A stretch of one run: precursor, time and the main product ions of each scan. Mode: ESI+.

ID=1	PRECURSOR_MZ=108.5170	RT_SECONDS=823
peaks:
- 81.045 21%
- 108.518 100%
//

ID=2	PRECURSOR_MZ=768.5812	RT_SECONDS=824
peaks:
- 78.887 1%
- 81.069 2%
- 101.073 1%
- 120.965 2%
- 125.000 5%
- 139.108 1%
- 142.096 2%
- 152.160 1%
- 158.967 2%
- 164.012 2%
- 184.073 100%
- 185.075 4%
- 227.882 1%
- 266.795 1%
- 288.293 1%
- 400.221 2%
- 449.285 3%
- 463.226 1%
- 603.530 1%
- 625.521 7%
- 631.502 1%
- 651.315 1%
- 730.494 1%
- 765.547 4%
- 766.327 1%
- 766.546 4%
- 766.635 1%
- 768.583 20%
//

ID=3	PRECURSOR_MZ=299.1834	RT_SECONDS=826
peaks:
- 80.948 11%
- 85.099 5%
- 107.968 8%
- 111.077 6%
- 148.119 7%
- 152.985 6%
- 156.056 8%
- 158.967 5%
- 176.086 6%
- 184.891 10%
- 190.033 4%
- 195.941 6%
- 251.236 4%
- 253.181 11%
- 299.181 100%
//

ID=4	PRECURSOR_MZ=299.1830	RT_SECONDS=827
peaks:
- 80.947 6%
- 159.112 8%
- 162.996 8%
- 175.032 7%
- 184.886 4%
- 239.103 7%
- 253.170 13%
- 259.941 5%
- 284.107 6%
- 297.161 3%
- 299.184 100%
//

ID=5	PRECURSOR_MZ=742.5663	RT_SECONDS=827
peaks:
- 81.069 3%
- 95.086 4%
- 98.983 3%
- 120.963 3%
- 140.075 4%
- 164.017 3%
- 166.058 3%
- 181.078 3%
- 184.074 100%
- 269.244 3%
- 274.876 3%
- 299.068 4%
- 313.271 3%
- 321.246 3%
- 351.216 3%
- 431.091 4%
- 513.269 3%
- 601.314 3%
- 601.512 14%
- 602.144 3%
- 602.516 15%
- 603.528 5%
- 606.506 6%
- 607.517 3%
- 739.501 5%
- 740.522 3%
- 740.560 3%
- 742.569 40%
//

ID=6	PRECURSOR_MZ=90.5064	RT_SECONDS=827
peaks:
- 88.003 100%
- 88.505 12%
- 89.003 9%
//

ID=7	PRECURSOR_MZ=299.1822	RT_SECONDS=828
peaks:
- 88.051 5%
- 97.066 6%
- 139.149 3%
- 149.095 5%
- 155.075 4%
- 163.908 4%
- 177.063 4%
- 195.137 4%
- 226.115 3%
- 248.984 3%
- 253.175 9%
- 282.134 4%
- 297.160 4%
- 297.193 5%
- 297.294 6%
- 299.182 100%
//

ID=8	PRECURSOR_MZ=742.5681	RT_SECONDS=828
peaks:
- 81.072 4%
- 95.087 4%
- 107.966 4%
- 121.102 9%
- 123.119 4%
- 125.001 14%
- 133.101 5%
- 139.035 3%
- 164.009 3%
- 166.059 5%
- 168.055 4%
- 184.073 100%
- 185.074 7%
- 186.076 4%
- 225.051 5%
- 245.036 4%
- 283.099 4%
- 601.522 14%
- 602.518 9%
- 603.512 5%
- 603.548 5%
- 605.484 4%
- 613.515 3%
- 701.440 6%
- 739.533 6%
- 739.715 4%
- 740.556 4%
- 742.577 32%
//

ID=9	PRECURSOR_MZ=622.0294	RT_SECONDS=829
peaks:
- 178.095 4%
- 185.043 5%
- 190.904 5%
- 194.201 5%
- 225.013 6%
- 227.126 7%
- 245.929 7%
- 252.991 6%
- 263.255 6%
- 274.937 8%
- 290.922 6%
- 303.815 5%
- 349.959 5%
- 369.356 5%
- 393.967 9%
- 426.111 5%
- 450.939 5%
- 474.663 4%
- 475.984 8%
- 494.983 4%
- 510.509 4%
- 540.004 7%
- 540.049 5%
- 558.181 5%
- 585.573 4%
- 619.356 6%
- 619.410 11%
- 622.030 100%
//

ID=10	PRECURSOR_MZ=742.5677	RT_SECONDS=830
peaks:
- 86.094 6%
- 98.985 3%
- 120.088 2%
- 120.964 3%
- 125.003 3%
- 162.050 2%
- 171.063 2%
- 184.073 100%
- 185.075 7%
- 205.047 2%
- 207.163 2%
- 263.232 2%
- 264.021 3%
- 282.280 2%
- 296.125 2%
- 355.190 5%
- 373.200 5%
- 449.039 2%
- 456.166 3%
- 482.261 3%
- 515.011 2%
- 599.495 3%
- 601.516 23%
- 602.519 8%
- 703.465 4%
- 739.607 3%
- 740.566 5%
- 742.575 31%
//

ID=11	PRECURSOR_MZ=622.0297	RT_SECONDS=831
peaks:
- 90.979 11%
- 151.143 4%
- 168.035 5%
- 174.020 4%
- 175.067 4%
- 188.009 5%
- 213.041 5%
- 221.111 5%
- 225.933 5%
- 266.929 4%
- 267.085 4%
- 271.932 4%
- 284.981 6%
- 290.933 6%
- 291.935 6%
- 323.124 5%
- 331.948 4%
- 332.951 4%
- 333.946 5%
- 406.929 6%
- 413.978 8%
- 476.000 10%
- 539.994 13%
- 558.019 6%
- 599.012 4%
- 620.433 4%
- 620.514 6%
- 622.033 100%
//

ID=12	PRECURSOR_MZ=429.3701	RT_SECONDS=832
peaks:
- 85.106 31%
- 87.977 26%
- 97.025 32%
- 102.072 32%
- 135.080 40%
- 165.088 100%
- 166.107 27%
- 167.069 46%
- 175.117 29%
- 176.980 40%
- 178.098 43%
- 184.070 78%
- 187.027 47%
- 190.891 35%
- 190.909 40%
- 193.044 34%
- 193.088 24%
- 195.065 29%
- 196.866 57%
- 201.136 32%
- 219.057 34%
- 228.048 26%
- 247.169 34%
- 288.095 22%
- 305.167 21%
- 332.150 36%
- 373.187 25%
- 427.346 57%
//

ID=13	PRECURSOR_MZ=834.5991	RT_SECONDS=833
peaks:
- 82.944 8%
- 83.083 3%
- 86.095 8%
- 123.114 3%
- 131.084 4%
- 146.981 16%
- 153.047 3%
- 164.021 3%
- 184.072 100%
- 185.074 7%
- 215.993 3%
- 312.295 3%
- 369.366 3%
- 465.922 4%
- 553.387 3%
- 557.213 3%
- 569.384 3%
- 613.483 4%
- 627.525 3%
- 629.551 7%
- 651.539 9%
- 773.531 4%
- 775.513 4%
- 778.529 4%
- 778.610 3%
- 816.587 3%
- 832.574 27%
- 834.603 58%
//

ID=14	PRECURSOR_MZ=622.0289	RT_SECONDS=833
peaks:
- 82.944 6%
- 104.993 5%
- 134.022 5%
- 161.100 6%
- 183.849 5%
- 193.021 7%
- 207.174 6%
- 221.934 4%
- 235.041 6%
- 245.937 7%
- 267.938 9%
- 269.939 4%
- 270.215 5%
- 275.914 5%
- 285.951 4%
- 316.347 5%
- 349.731 5%
- 386.737 8%
- 393.973 15%
- 395.094 4%
- 395.202 5%
- 418.813 5%
- 433.981 7%
- 476.019 6%
- 477.991 7%
- 540.021 6%
- 606.520 4%
- 622.033 100%
//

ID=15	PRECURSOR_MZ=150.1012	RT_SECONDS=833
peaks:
- 80.947 49%
- 107.062 54%
- 109.078 51%
- 110.084 62%
- 116.971 42%
- 124.072 47%
- 132.944 42%
- 150.101 100%
//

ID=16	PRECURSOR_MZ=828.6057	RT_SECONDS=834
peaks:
- 86.096 5%
- 104.105 3%
- 109.100 5%
- 124.994 4%
- 135.118 3%
- 146.983 7%
- 167.979 3%
- 172.133 3%
- 184.072 100%
- 184.209 3%
- 185.068 5%
- 203.036 3%
- 299.856 3%
- 305.984 5%
- 306.980 3%
- 337.932 3%
- 341.318 3%
- 377.045 3%
- 645.484 7%
- 646.492 4%
- 647.497 3%
- 768.503 4%
- 773.525 3%
- 809.589 4%
- 810.609 8%
- 812.611 3%
- 826.489 7%
- 828.618 7%
//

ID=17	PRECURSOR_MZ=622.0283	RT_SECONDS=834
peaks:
- 99.081 6%
- 113.055 5%
- 124.052 6%
- 137.993 5%
- 172.057 6%
- 219.130 5%
- 225.930 6%
- 227.931 7%
- 228.130 5%
- 230.931 5%
- 232.997 5%
- 245.935 7%
- 246.922 5%
- 270.921 6%
- 274.931 8%
- 290.905 6%
- 294.944 5%
- 305.961 5%
- 329.971 8%
- 351.950 6%
- 353.953 16%
- 415.977 7%
- 477.988 12%
- 507.205 6%
- 540.015 8%
- 558.013 10%
- 619.452 8%
- 622.027 100%
//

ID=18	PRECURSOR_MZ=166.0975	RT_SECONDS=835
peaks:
- 80.947 9%
- 84.043 7%
- 85.038 11%
- 107.061 14%
- 107.967 9%
- 123.090 12%
- 124.061 11%
- 124.085 85%
- 125.091 13%
- 126.103 11%
- 136.975 8%
- 148.083 23%
- 150.104 9%
- 151.010 11%
- 166.099 100%
//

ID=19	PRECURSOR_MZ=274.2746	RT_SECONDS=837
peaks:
- 80.946 14%
- 107.967 8%
- 119.955 9%
- 151.107 6%
- 159.075 5%
- 170.031 6%
- 176.093 5%
- 177.110 4%
- 178.072 5%
- 191.086 9%
- 208.891 6%
- 274.276 100%
//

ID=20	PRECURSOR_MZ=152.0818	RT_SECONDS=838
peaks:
- 84.049 7%
- 93.044 12%
- 95.047 10%
- 106.068 10%
- 110.073 19%
- 116.974 12%
- 123.082 7%
- 124.087 6%
- 133.925 12%
- 134.073 16%
- 152.083 100%
//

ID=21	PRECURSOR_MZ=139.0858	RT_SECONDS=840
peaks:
- 79.022 30%
- 80.947 100%
- 81.068 27%
- 116.973 42%
- 122.071 32%
- 123.055 25%
//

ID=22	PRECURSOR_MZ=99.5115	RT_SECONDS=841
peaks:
- 78.999 18%
- 79.995 24%
- 82.064 14%
- 88.004 93%
- 97.009 100%
- 98.011 35%
//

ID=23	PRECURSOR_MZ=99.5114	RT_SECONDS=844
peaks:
- 78.996 72%
- 88.006 63%
- 89.002 18%
- 97.009 100%
//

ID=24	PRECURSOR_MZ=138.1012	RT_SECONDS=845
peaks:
- 80.948 54%
- 95.087 17%
- 99.057 16%
- 104.911 5%
- 119.960 16%
- 138.102 100%
//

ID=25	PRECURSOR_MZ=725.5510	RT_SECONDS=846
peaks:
- 79.053 6%
- 91.045 7%
- 93.069 7%
- 149.128 7%
- 184.072 100%
- 190.905 7%
- 195.975 7%
- 221.012 7%
- 337.271 6%
- 361.272 47%
- 362.278 20%
- 364.261 17%
- 365.276 6%
- 484.276 11%
- 512.869 6%
- 520.515 9%
- 542.489 32%
- 543.459 6%
- 543.498 13%
- 583.507 7%
- 587.543 10%
- 608.366 6%
- 667.476 17%
- 685.433 28%
- 686.442 8%
- 722.456 6%
- 722.483 7%
- 725.557 91%
//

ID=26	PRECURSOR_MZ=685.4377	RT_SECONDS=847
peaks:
- 125.001 10%
- 126.073 8%
- 162.052 13%
- 174.931 9%
- 195.110 11%
- 209.077 8%
- 223.092 8%
- 227.011 8%
- 241.008 11%
- 254.826 11%
- 255.214 10%
- 267.172 8%
- 269.828 9%
- 288.962 9%
- 295.121 9%
- 349.161 9%
- 363.900 8%
- 372.747 8%
- 400.834 12%
- 433.013 10%
- 457.253 9%
- 476.924 9%
- 523.306 9%
- 539.435 8%
- 666.402 11%
- 667.651 10%
- 683.421 9%
- 685.435 100%
//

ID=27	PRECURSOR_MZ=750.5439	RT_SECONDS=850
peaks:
- 81.070 9%
- 86.097 21%
- 93.070 16%
- 95.085 12%
- 109.099 12%
- 121.094 14%
- 124.122 10%
- 159.119 9%
- 179.101 10%
- 184.072 100%
- 203.178 17%
- 258.826 9%
- 269.223 13%
- 361.278 70%
- 362.274 26%
- 364.260 21%
- 387.291 39%
- 390.282 53%
- 438.301 9%
- 510.289 13%
- 568.500 9%
- 568.515 9%
- 609.520 40%
- 610.530 32%
- 693.508 17%
- 747.555 15%
- 748.599 9%
- 750.545 57%
//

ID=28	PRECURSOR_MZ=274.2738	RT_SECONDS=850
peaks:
- 80.949 12%
- 82.943 5%
- 88.074 5%
- 106.082 5%
- 133.930 3%
- 147.000 6%
- 147.042 3%
- 165.080 4%
- 204.994 4%
- 213.075 6%
- 215.999 5%
- 218.007 4%
- 231.135 3%
- 240.105 5%
- 240.209 5%
- 255.149 3%
- 255.252 4%
- 256.102 4%
- 256.268 10%
- 274.275 100%
//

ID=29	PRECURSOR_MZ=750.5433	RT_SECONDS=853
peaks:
- 81.070 14%
- 95.086 11%
- 109.099 9%
- 119.078 7%
- 120.960 6%
- 161.132 7%
- 184.073 100%
- 203.182 8%
- 216.131 7%
- 292.292 13%
- 361.273 64%
- 362.274 13%
- 364.258 23%
- 369.344 9%
- 387.288 36%
- 388.296 7%
- 390.280 29%
- 391.284 17%
- 484.277 13%
- 485.287 8%
- 559.517 9%
- 568.505 14%
- 609.529 36%
- 611.533 12%
- 692.509 9%
- 746.501 7%
- 747.502 18%
- 750.547 63%
//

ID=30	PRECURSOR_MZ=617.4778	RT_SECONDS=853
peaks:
- 82.941 5%
- 107.958 6%
- 135.006 7%
- 211.042 5%
- 245.239 7%
- 247.099 7%
- 274.929 6%
- 282.082 5%
- 318.089 6%
- 329.952 6%
- 451.097 6%
- 475.995 5%
- 487.996 6%
- 505.740 6%
- 511.187 6%
- 516.428 6%
- 540.009 5%
- 559.516 100%
- 560.158 6%
- 560.326 8%
- 560.520 45%
- 561.511 8%
- 562.148 6%
- 614.183 7%
- 614.439 5%
- 614.565 16%
- 615.141 5%
- 615.435 5%
//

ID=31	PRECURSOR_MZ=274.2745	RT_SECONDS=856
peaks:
- 80.947 29%
- 87.978 3%
- 106.087 3%
- 107.966 5%
- 124.083 5%
- 138.909 5%
- 148.086 5%
- 157.065 8%
- 173.989 13%
- 184.887 3%
- 189.142 4%
- 194.101 5%
- 208.921 7%
- 215.967 6%
- 216.066 5%
- 217.002 4%
- 217.094 4%
- 228.178 3%
- 237.983 5%
- 254.252 7%
- 255.725 4%
- 256.141 5%
- 256.251 5%
- 257.061 5%
- 257.272 4%
- 267.973 5%
- 272.255 14%
- 274.275 100%
//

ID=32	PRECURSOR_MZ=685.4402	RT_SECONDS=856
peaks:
- 137.059 73%
- 149.065 65%
- 158.958 58%
- 158.987 63%
- 185.889 85%
- 188.908 71%
- 198.864 58%
- 201.075 71%
- 208.893 69%
- 214.840 71%
- 219.004 79%
- 233.044 98%
- 267.003 63%
- 283.070 75%
- 283.839 63%
- 295.893 98%
- 309.868 58%
- 321.164 90%
- 327.796 90%
- 336.989 100%
- 355.089 67%
- 370.350 75%
- 403.325 58%
- 480.708 100%
- 625.545 69%
- 683.366 83%
- 683.426 65%
- 683.476 63%
//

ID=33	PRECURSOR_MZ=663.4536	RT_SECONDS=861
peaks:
- 116.905 4%
- 147.114 4%
- 168.055 3%
- 189.163 3%
- 200.866 3%
- 251.044 9%
- 307.106 8%
- 308.113 3%
- 327.078 58%
- 328.076 12%
- 381.396 3%
- 383.142 61%
- 384.146 14%
- 439.202 56%
- 440.202 9%
- 474.731 4%
- 495.173 3%
- 495.264 100%
- 496.265 21%
- 497.269 5%
- 551.271 4%
- 551.329 34%
- 552.340 14%
- 607.324 3%
- 607.392 34%
- 608.403 22%
- 646.658 3%
- 663.455 100%
//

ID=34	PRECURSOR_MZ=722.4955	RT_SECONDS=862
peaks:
- 327.078 4%
- 383.139 5%
- 384.141 2%
- 439.202 7%
- 440.206 2%
- 495.265 9%
- 496.272 3%
- 542.490 1%
- 551.331 6%
- 552.330 3%
- 607.398 3%
- 608.396 1%
- 663.455 14%
- 664.459 7%
- 665.461 2%
- 685.437 100%
- 686.440 29%
- 687.443 3%
- 703.444 1%
//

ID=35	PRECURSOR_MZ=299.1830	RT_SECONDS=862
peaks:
- 80.947 9%
- 90.976 2%
- 149.065 4%
- 158.969 7%
- 165.063 5%
- 184.896 5%
- 194.920 4%
- 197.075 4%
- 240.239 4%
- 242.037 5%
- 253.182 18%
- 268.006 4%
- 272.142 7%
- 276.970 3%
- 297.141 3%
- 297.292 3%
- 299.181 100%
//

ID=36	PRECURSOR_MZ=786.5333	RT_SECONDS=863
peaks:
- 86.095 2%
- 123.091 3%
- 124.087 100%
- 124.999 5%
- 125.083 19%
- 127.086 2%
- 146.983 1%
- 184.073 84%
- 185.075 5%
- 496.271 1%
- 663.463 2%
- 782.573 8%
- 783.568 8%
- 784.585 6%
- 786.523 1%
//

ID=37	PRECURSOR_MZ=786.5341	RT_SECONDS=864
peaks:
- 86.096 3%
- 122.097 1%
- 123.090 4%
- 124.086 100%
- 124.998 4%
- 125.083 15%
- 126.077 1%
- 126.101 2%
- 127.086 4%
- 146.981 1%
- 184.073 81%
- 185.076 5%
- 383.135 1%
- 495.259 1%
- 663.455 3%
- 782.570 9%
- 783.576 11%
- 784.578 5%
- 786.540 1%
//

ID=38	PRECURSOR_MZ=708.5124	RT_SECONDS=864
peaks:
- 86.097 9%
- 184.073 100%
- 185.078 15%
- 251.047 28%
- 307.106 11%
- 327.078 46%
- 328.083 10%
- 363.167 8%
- 383.141 59%
- 384.141 38%
- 439.200 60%
- 440.206 23%
- 495.265 87%
- 496.265 27%
- 497.267 13%
- 551.329 78%
- 552.335 20%
- 607.392 56%
- 608.397 10%
- 663.449 85%
- 664.448 31%
- 665.468 13%
- 668.451 8%
- 687.494 8%
- 688.480 9%
- 704.576 16%
- 705.574 20%
- 708.512 64%
//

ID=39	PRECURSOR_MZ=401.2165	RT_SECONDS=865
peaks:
- 89.057 9%
- 131.087 10%
- 173.131 8%
- 184.076 8%
- 184.889 8%
- 189.161 8%
- 191.141 13%
- 220.010 7%
- 250.075 8%
- 264.044 16%
- 271.120 11%
- 330.981 9%
- 341.107 10%
- 344.676 9%
- 345.660 9%
- 350.407 8%
- 352.675 100%
- 353.182 45%
- 353.677 50%
- 354.178 23%
- 354.696 10%
- 360.196 19%
- 362.077 8%
- 378.184 8%
- 380.245 10%
- 389.710 12%
- 389.769 10%
- 390.214 14%
//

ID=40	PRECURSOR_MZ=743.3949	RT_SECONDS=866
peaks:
- 80.948 5%
- 82.944 3%
- 83.060 15%
- 85.075 2%
- 86.096 2%
- 87.050 3%
- 109.101 2%
- 145.994 2%
- 157.092 1%
- 184.074 22%
- 185.073 3%
- 190.036 2%
- 248.011 2%
- 383.161 1%
- 601.521 6%
- 602.515 2%
- 663.462 2%
- 685.173 1%
- 685.436 100%
- 686.440 36%
- 687.444 9%
- 688.440 2%
- 688.470 2%
- 703.444 4%
- 704.454 2%
- 726.461 1%
- 740.546 2%
- 743.396 15%
//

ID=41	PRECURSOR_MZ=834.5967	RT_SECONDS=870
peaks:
- 86.097 10%
- 124.997 5%
- 145.099 4%
- 146.981 45%
- 163.146 4%
- 169.109 5%
- 170.127 4%
- 177.121 5%
- 184.072 100%
- 185.078 9%
- 204.988 4%
- 487.092 4%
- 492.889 4%
- 621.497 7%
- 627.543 4%
- 629.534 4%
- 649.522 9%
- 650.555 5%
- 651.532 20%
- 652.550 8%
- 653.521 6%
- 774.507 4%
- 775.529 8%
- 776.514 6%
- 778.550 5%
- 813.602 4%
- 832.582 44%
- 834.604 51%
//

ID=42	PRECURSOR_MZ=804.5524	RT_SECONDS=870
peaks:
- 81.071 4%
- 86.095 11%
- 98.985 3%
- 123.116 3%
- 125.002 7%
- 133.101 4%
- 146.981 50%
- 147.117 3%
- 147.980 3%
- 175.155 3%
- 184.073 85%
- 264.264 3%
- 439.229 4%
- 599.510 14%
- 600.508 9%
- 601.512 4%
- 603.529 3%
- 619.468 6%
- 620.474 5%
- 621.484 25%
- 622.489 11%
- 623.499 6%
- 625.516 3%
- 745.477 10%
- 747.503 4%
- 801.681 3%
- 802.529 10%
- 804.554 100%
//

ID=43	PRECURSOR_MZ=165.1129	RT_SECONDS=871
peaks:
- 80.947 29%
- 107.059 51%
- 108.059 16%
- 123.088 15%
- 124.087 100%
- 125.081 55%
- 135.968 15%
- 137.142 12%
- 138.103 16%
- 148.089 32%
- 149.085 11%
- 150.078 8%
//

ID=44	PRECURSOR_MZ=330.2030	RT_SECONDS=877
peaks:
- 83.059 3%
- 124.086 41%
- 131.867 4%
- 148.088 10%
- 165.113 32%
- 166.099 5%
- 200.883 2%
- 202.897 4%
- 203.878 3%
- 206.135 2%
- 207.086 2%
- 207.124 100%
- 208.126 13%
- 218.875 5%
- 228.880 2%
- 230.127 6%
- 231.138 4%
- 248.150 2%
- 248.953 2%
- 258.862 3%
- 268.866 5%
- 272.146 2%
- 272.879 5%
- 282.319 3%
- 286.886 5%
- 295.899 3%
- 308.896 3%
- 330.202 18%
//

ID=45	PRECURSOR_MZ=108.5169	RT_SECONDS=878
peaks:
- 75.941 12%
- 79.994 15%
- 88.006 100%
- 89.006 12%
- 97.008 42%
- 97.996 26%
- 98.012 48%
- 106.015 28%
- 107.003 15%
//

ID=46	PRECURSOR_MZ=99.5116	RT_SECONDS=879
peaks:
- 76.932 1%
- 78.998 26%
- 79.996 3%
- 83.995 5%
- 84.995 1%
- 88.004 83%
- 89.001 17%
- 90.002 1%
- 91.006 1%
- 97.009 100%
- 98.006 26%
//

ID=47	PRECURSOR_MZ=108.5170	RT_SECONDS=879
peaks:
- 74.996 14%
- 78.999 29%
- 80.933 5%
- 83.996 22%
- 84.994 13%
- 87.004 18%
- 88.003 21%
- 89.008 11%
- 91.005 13%
- 96.009 14%
- 97.010 98%
- 97.942 9%
- 98.013 100%
- 100.003 10%
- 101.012 10%
- 106.014 11%
- 107.011 25%
//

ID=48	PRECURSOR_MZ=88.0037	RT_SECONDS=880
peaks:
- 77.996 14%
- 80.938 11%
- 82.995 15%
- 88.003 100%
//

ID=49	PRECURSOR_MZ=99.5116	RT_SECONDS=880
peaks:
- 78.999 18%
- 79.996 3%
- 83.997 7%
- 87.003 6%
- 88.004 61%
- 89.002 14%
- 89.998 1%
- 91.006 2%
- 93.002 4%
- 96.008 8%
- 97.009 100%
- 97.136 1%
- 98.006 25%
//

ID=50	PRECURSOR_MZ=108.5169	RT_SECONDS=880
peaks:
- 77.987 13%
- 77.998 19%
- 87.003 82%
- 88.005 29%
- 93.953 17%
- 95.011 12%
- 96.008 29%
- 97.008 54%
- 98.012 100%
- 98.133 7%
- 99.017 17%
- 105.013 16%
- 106.015 29%
//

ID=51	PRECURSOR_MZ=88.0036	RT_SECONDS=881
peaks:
- 77.997 100%
- 81.934 19%
- 86.005 65%
- 88.004 83%
//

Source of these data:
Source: Homo sapiens
Instrument: maXis 4G
Preparation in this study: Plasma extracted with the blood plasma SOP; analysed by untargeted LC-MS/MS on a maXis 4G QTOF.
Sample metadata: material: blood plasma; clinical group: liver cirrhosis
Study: Nobel twin study blood plasma
